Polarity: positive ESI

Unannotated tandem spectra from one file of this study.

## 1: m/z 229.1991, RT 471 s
strong (>30%): 228.196
medium (5-30%): 229.199

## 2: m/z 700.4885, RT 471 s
strong (>30%): 700.489

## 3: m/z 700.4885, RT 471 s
strong (>30%): 700.484 641.408 86.096 146.982
medium (5-30%): 517.425

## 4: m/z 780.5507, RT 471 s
strong (>30%): 780.551

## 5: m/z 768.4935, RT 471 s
strong (>30%): 768.493

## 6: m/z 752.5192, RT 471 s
strong (>30%): 752.519

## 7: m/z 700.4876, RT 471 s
strong (>30%): 700.485
medium (5-30%): 641.410

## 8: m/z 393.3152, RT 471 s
strong (>30%): 393.315

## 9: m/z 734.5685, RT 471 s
strong (>30%): 184.074 734.569
medium (5-30%): 86.096
weak (<5%): 81.620

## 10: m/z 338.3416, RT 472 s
strong (>30%): 338.342
medium (5-30%): 321.315

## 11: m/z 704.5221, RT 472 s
strong (>30%): 704.522

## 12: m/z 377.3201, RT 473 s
strong (>30%): 377.320 338.342
